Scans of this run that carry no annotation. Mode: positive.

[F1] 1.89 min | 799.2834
++++ over 50%	133.0608
+++ 15 to 50%	163.0601
++ 4 to 15%	85.0289 87.0559 127.0393 145.0497 336.3545
+ up to 4%	57.9361 74.0244 77.0883 311.7222 325.1136 353.7148

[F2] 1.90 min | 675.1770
++++ over 50%	152.0707 423.0810
+++ 15 to 50%	153.0742 321.0494 363.0601 393.0804
++ 4 to 15%	170.0812 261.0283 279.0394 345.0512 405.0698 513.1230 675.1755
+ up to 4%	135.0442 171.0849 273.0283 291.0393 297.0477 315.0373 333.0497 339.0609 375.0612 381.0696

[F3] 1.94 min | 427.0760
++++ over 50%	261.0281 279.0385
+++ 15 to 50%	265.0237 291.0384 321.0496 427.0745
++ 4 to 15%	158.9968 170.9966 177.0066 189.0070 201.0072 219.0176 231.0182 237.0277 243.0181 273.0273 351.0606
+ up to 4%	98.8722 98.9766 182.8012 219.9998 225.9949 283.0352 333.0491 399.0779 401.8553

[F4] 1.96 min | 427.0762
++++ over 50%	261.0283 279.0396
+++ 15 to 50%	243.0172 265.0230 291.0380 321.0506 427.0758
++ 4 to 15%	62.0513 64.0522 170.9966 172.8120 189.0073 201.0072 219.0189 237.0281 273.0278 351.0618 410.6830 421.8573
+ up to 4%	66.0645

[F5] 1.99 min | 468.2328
++++ over 50%	137.0598 154.0864 281.0981
+++ 15 to 50%	315.1506
++ 4 to 15%	54.0279 133.8354 286.2845 298.1246 336.2342 336.2783
+ up to 4%	93.0484

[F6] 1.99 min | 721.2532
++++ over 50%	154.0862
+++ 15 to 50%	307.1651
++ 4 to 15%	137.0598

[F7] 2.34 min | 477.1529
++++ over 50%	137.0598 154.0862
++ 4 to 15%	57.9269 82.8701 301.9330 336.2032

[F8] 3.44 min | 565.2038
++++ over 50%	188.0706
+++ 15 to 50%	205.0975
++ 4 to 15%	129.0376 146.0602 159.0922 336.1682 494.2266 527.1579
+ up to 4%	54.9036

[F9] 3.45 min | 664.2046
++++ over 50%	188.0704 311.0660
+++ 15 to 50%	205.0965
++ 4 to 15%	146.0602 311.1020
+ up to 4%	135.0482 559.7272

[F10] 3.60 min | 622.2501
++++ over 50%	356.1852
+++ 15 to 50%	164.0705 204.1020 374.1960 622.2494
++ 4 to 15%	205.1099 578.2606
+ up to 4%	57.0656 83.0497 265.1546 272.9338 274.1443 308.3430 338.1777 385.7874 428.4839 520.7354 536.2536

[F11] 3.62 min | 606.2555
++++ over 50%	164.0705 340.1905
+++ 15 to 50%	358.1997 606.2543
++ 4 to 15%	336.1288 562.2615
+ up to 4%	93.0707 135.1171 177.1278 217.1088 336.0898 520.2535 600.3276

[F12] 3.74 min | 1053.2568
++++ over 50%	715.1538
+++ 15 to 50%	413.0760 541.1006 697.1420
++ 4 to 15%	147.0440 331.0482 333.0281 359.0436 377.0533 395.0669 507.0769 523.0928 533.0951 551.1089 569.1136
+ up to 4%	87.9771 170.1663 187.8587 193.1791 197.7868 218.8466 315.0163 349.0644 591.3819

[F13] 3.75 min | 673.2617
++++ over 50%	227.0912 268.0967
+++ 15 to 50%	285.1230
++ 4 to 15%	79.0075 155.0694 336.0577 336.0956 360.7216 405.1093
+ up to 4%	51.0187 120.9232 162.0166 170.0799 174.8403 246.1962 283.1262 336.1332

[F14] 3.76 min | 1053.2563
++++ over 50%	715.1547
+++ 15 to 50%	395.0665 413.0740 541.1010 697.1396
++ 4 to 15%	147.0443 333.0281 333.0649 377.0544 507.0792 523.0930 551.1096 569.1178 643.3287
+ up to 4%	107.9378 349.0594 359.0438 367.0488 398.0363 450.0206 450.0819 533.0917 559.1136

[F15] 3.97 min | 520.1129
++++ over 50%	330.0648
+++ 15 to 50%	312.0540 348.0753 474.1070
+ up to 4%	336.0724 336.1065 353.0809

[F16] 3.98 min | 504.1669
++++ over 50%	383.1462
+++ 15 to 50%	144.0092 219.1013 504.1664
++ 4 to 15%	326.2126 336.0792 336.1130 353.1367

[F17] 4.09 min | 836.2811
++++ over 50%	209.0807
+++ 15 to 50%	181.0857 256.0637
++ 4 to 15%	85.0286 149.0597 160.1476 193.0860 259.9535 371.1353 645.1854
+ up to 4%	75.9141 249.2092 396.7746

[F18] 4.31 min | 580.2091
++++ over 50%	434.1161
+++ 15 to 50%	314.0737 315.1224 332.1488 416.1057 433.1126
++ 4 to 15%	179.0703 180.0781 313.0705 368.0841 397.0910 398.0947 415.1025
+ up to 4%	85.0297 123.0444 127.0392 161.0600 175.0753 181.0858 284.0643 337.0698 338.0742 367.0790 380.0844

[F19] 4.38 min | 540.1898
++++ over 50%	209.0808
+++ 15 to 50%	149.0598 177.0547 181.0857
++ 4 to 15%	93.0339 121.0650 153.0913 219.1015 223.0421
+ up to 4%	112.1256 125.0598 167.0700 191.0704 192.0774

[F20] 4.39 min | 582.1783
++++ over 50%	435.1184 436.1212
+++ 15 to 50%	314.0737 400.1007 417.1066 418.1107 434.1165 582.1784
++ 4 to 15%	313.0703 315.0761 316.0792 368.0833 369.0865 370.0899 398.0953 399.0981 415.1014 416.1046 433.1136
+ up to 4%	273.0658 284.0624 285.0656 296.0629 338.0740 340.0780 346.0878 381.0853 382.0871

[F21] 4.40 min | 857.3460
++++ over 50%	373.1396 535.1932
+++ 15 to 50%	517.1833 645.2576 663.2626
++ 4 to 15%	76.0133 84.0413 138.0911 166.0862 182.8110 248.7693 263.1398 341.1143 361.1196 427.0083 480.1747 502.3011 627.2453 640.9475 745.8264

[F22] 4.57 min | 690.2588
++++ over 50%	427.1749
+++ 15 to 50%	167.0703 397.1639
++ 4 to 15%	137.0598 149.0593 175.0752 181.0856 191.0700 209.0810 213.0910 219.1015 223.0423 231.1015 243.1023 273.1118 367.1547 384.1570 409.1628
+ up to 4%	161.0590 177.0547 187.0756 207.0646 261.1116 353.1382 355.1180 379.1530 415.1670 614.0350

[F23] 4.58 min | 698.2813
++++ over 50%	192.1018 207.0652 330.1700 698.2823
++ 4 to 15%	175.0391 232.0703 299.1287 351.1067 369.1188 477.1364
+ up to 4%	87.9837 98.0773 164.2010 209.0141 222.0324 365.3917 461.0945

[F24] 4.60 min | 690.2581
++++ over 50%	209.0813 427.1751
+++ 15 to 50%	167.0705 181.0492 384.1569 397.1629 409.1643
++ 4 to 15%	90.8982 149.0599 177.0546 181.0861 219.1013 223.0411 231.1007 231.2382 243.1013 272.0576 273.1131 340.1773 379.1519

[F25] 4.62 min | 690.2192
++++ over 50%	209.0808 272.0584
+++ 15 to 50%	149.0596 177.0545 181.0855
++ 4 to 15%	121.0651 125.0596 153.0911 167.0707 208.0602 224.0918 226.0528 268.0807 271.0510 336.1064 427.1767
+ up to 4%	93.0342 106.0417 124.0394 161.0595 207.0651 258.1573 275.0995 282.2404 310.9308 314.1769 336.0715 549.2968

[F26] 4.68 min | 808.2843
++++ over 50%	167.0703 399.1444
+++ 15 to 50%	235.0960 417.1545
++ 4 to 15%	107.0499 136.0058 147.1228 181.0495 207.0646 209.0804 223.0425 245.0807 263.0932 309.2473 336.1169 336.1512 367.1169

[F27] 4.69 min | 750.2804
++++ over 50%	191.0702
+++ 15 to 50%	181.0496 209.0810 383.1490
++ 4 to 15%	167.0702 177.0538 223.0423 247.0964 330.1094 369.1329 387.1425 401.1584 419.1711 427.1740
+ up to 4%	149.0605 168.0648 181.0863 193.0856 205.0854 219.1013 262.8842 336.0971 359.1484 429.0143 706.0465

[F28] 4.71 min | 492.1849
++++ over 50%	492.1825
+++ 15 to 50%	330.1306 379.0988
++ 4 to 15%	228.8606
+ up to 4%	66.9910 70.8834 88.0349 93.9032 114.9527 140.8280 191.0567 217.2740 348.7333 403.7343 460.1426

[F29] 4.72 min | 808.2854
++++ over 50%	167.0703 399.1441
+++ 15 to 50%	181.0496 209.0811 223.0427 235.0952 245.0809 263.0913 367.1158 417.1539
++ 4 to 15%	107.0498 149.0597 177.0550 181.0867 191.0704 217.0865 219.0655 233.0817 251.0919 312.0901 339.1237 349.1056 357.1352 371.1516 381.1346 383.1495 441.1557 747.0444

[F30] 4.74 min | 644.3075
++++ over 50%	240.1228
+++ 15 to 50%	137.0595 167.0698 180.1015 644.3042
++ 4 to 15%	104.0708 209.0803 361.0237 621.1119
+ up to 4%	83.0252 217.7466 314.2915 341.3007

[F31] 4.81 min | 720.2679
++++ over 50%	153.0546 209.0807 329.1377 357.1336 371.1465
+++ 15 to 50%	167.0702 177.0540 181.0502 189.0912 223.0421 325.1064 339.1224 389.1589
++ 4 to 15%	149.0602 154.0578 163.0742 175.0752 181.0862 191.0700 217.0850 219.1006 221.0803 321.1136 326.1095 327.1148 341.1313 358.1365 359.1429

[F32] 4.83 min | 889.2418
++++ over 50%	181.0494 313.0700
++ 4 to 15%	186.0248 207.0654 271.0616 295.0576 337.0697 459.1275 504.9215 743.1802 773.0109 879.6837

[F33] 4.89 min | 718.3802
++++ over 50%	329.1381 346.1646
++ 4 to 15%	161.0592 193.0856 194.0937 297.1121
+ up to 4%	175.0753 330.1423 339.1217 346.1225

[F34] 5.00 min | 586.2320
++++ over 50%	209.0807
+++ 15 to 50%	137.0597 177.0544 181.0859 371.1854
++ 4 to 15%	93.0339 149.0597 153.0910 301.0737 389.1963
+ up to 4%	121.0648 133.0649 167.0699 182.0895 183.0913 191.0703 193.0858 197.0803 203.1065 339.1575

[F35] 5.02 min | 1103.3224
++++ over 50%	232.0705 563.1555
++ 4 to 15%	209.0812 233.0784
+ up to 4%	441.1527

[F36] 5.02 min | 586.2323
++++ over 50%	209.0808
+++ 15 to 50%	181.0858
++ 4 to 15%	149.0601 153.0912 177.0547 182.0899 197.0809 301.0737
+ up to 4%	51.0264 82.0607 121.0647 129.8468 167.0704 250.9009 291.7289 300.2620 304.3235 380.3657 411.6864

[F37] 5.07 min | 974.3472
++++ over 50%	167.0703 284.0585 417.1543 595.2169
+++ 15 to 50%	181.0495 191.0703 209.0807 223.0422 247.0964 312.0895 328.0849 387.1429 416.1464
++ 4 to 15%	173.0597 179.0701 181.0856 203.0697 205.0859 207.0648 208.0727 233.0814 235.0976 263.0916 300.0898 310.0747 330.1020 385.1289 643.2311

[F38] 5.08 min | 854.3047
++++ over 50%	329.1386 371.1484 389.1569
+++ 15 to 50%	167.0697 177.0544 181.0498 189.0911 209.0809 254.0479 256.0635 339.1238 357.1337 375.1444
++ 4 to 15%	81.0711 137.0599 163.0757 175.0752 195.0654 210.0591 217.0848 221.0810 291.3299 554.3251 616.9733 730.4308 745.8098

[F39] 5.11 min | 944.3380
++++ over 50%	284.0586 565.2066
+++ 15 to 50%	167.0702 181.0494 191.0704 209.0808 223.0422 247.0969 310.0737 328.0845 416.1468 417.1541 595.2164
++ 4 to 15%	149.0595 177.0547 179.0699 180.0655 181.0862 205.0860 213.0583 233.0803 235.0966 300.0894 312.0894 357.1319 385.1289 387.1451 613.2259

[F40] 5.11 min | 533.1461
++++ over 50%	232.0705
+++ 15 to 50%	533.1453
++ 4 to 15%	202.0598 209.0811 233.0787
+ up to 4%	149.0592 177.0550 181.0860 381.1307 411.1406

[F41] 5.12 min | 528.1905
++++ over 50%	209.0807
+++ 15 to 50%	177.0546 181.0862
++ 4 to 15%	149.0600 153.0920 336.0825
+ up to 4%	69.1035 93.0338 363.7484

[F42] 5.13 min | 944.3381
++++ over 50%	284.0584 328.0845 565.2067
+++ 15 to 50%	167.0703 181.0496 191.0701 209.0809 223.0425 247.0964 310.0731 357.1333 385.1295 416.1464 417.1547 595.2164
++ 4 to 15%	149.0599 177.0549 179.0702 181.0858 205.0857 207.0648 233.0801 300.0898 312.0913 387.1418 577.2022 613.2239 747.0624

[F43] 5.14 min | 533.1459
++++ over 50%	232.0707
+++ 15 to 50%	533.1420
++ 4 to 15%	202.0601 209.0807

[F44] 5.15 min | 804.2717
++++ over 50%	167.0339 177.0546 304.1179
++ 4 to 15%	167.0471 207.0645 290.1043 321.0973 331.0215 651.5107
+ up to 4%	67.8955 85.9580 406.7735

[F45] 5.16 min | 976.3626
++++ over 50%	167.0701 209.0808
+++ 15 to 50%	181.0864 191.0702 193.0855 207.0651 223.0423 312.0886
++ 4 to 15%	119.0865 149.0598 153.0901 160.2044 161.0596 177.0549 181.0500 211.0970 235.0960 281.3264 354.2010 387.1440 400.1467 417.1521 472.5258 479.1857 518.1682 673.2744 841.2316

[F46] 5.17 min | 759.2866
++++ over 50%	193.0860
+++ 15 to 50%	137.0596 163.0747 167.0701
++ 4 to 15%	81.0342 113.0596 131.0492 151.0394 161.0597 191.0703 235.0968 304.6709 387.1432 698.8906
+ up to 4%	76.9904 112.1279

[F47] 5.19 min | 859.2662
++++ over 50%	207.0651 313.0707
+++ 15 to 50%	249.0756 281.1015 713.2108
++ 4 to 15%	175.0393 459.1278
+ up to 4%	82.8699 90.0532 203.2274 205.0505 229.7401 271.0595 272.7857 337.0719 379.0802 434.8984 695.1963

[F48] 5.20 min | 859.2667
++++ over 50%	207.0652 313.0703
+++ 15 to 50%	249.0761 281.1015 713.2039
++ 4 to 15%	175.0398 249.1008 271.0600 295.0619 459.1272 695.1928 747.0486
+ up to 4%	70.8983 85.0291 184.0811 332.0100 345.9356 352.7008 421.0831 859.2575

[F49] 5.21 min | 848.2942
++++ over 50%	181.0494 207.0651 318.1334
++ 4 to 15%	90.0059 175.0381 301.8456 318.1697 336.1400 384.1183 549.2080
+ up to 4%	75.0642 84.9026

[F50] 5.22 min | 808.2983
++++ over 50%	191.0701 212.0737
+++ 15 to 50%	151.0390 209.0803 263.0911 387.1431
++ 4 to 15%	137.0594 165.0565 167.0700 177.0547 181.0863 195.0642 207.0655 233.0810 355.1190 403.2769 440.8803 773.2217

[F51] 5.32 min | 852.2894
++++ over 50%	191.0702
+++ 15 to 50%	151.0390 209.0807 256.0635 387.1436
++ 4 to 15%	137.0598 149.0598 167.0700 177.0540 181.0493 181.0861 210.0586 235.0966 254.0478 263.0913 355.1168
+ up to 4%	131.0496 153.0917 195.0658 203.0702 205.0856 233.0809 327.1218 357.1341 369.1327 547.1959

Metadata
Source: Piper nigrum
Acquired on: Orbitrap Fusion
Sample: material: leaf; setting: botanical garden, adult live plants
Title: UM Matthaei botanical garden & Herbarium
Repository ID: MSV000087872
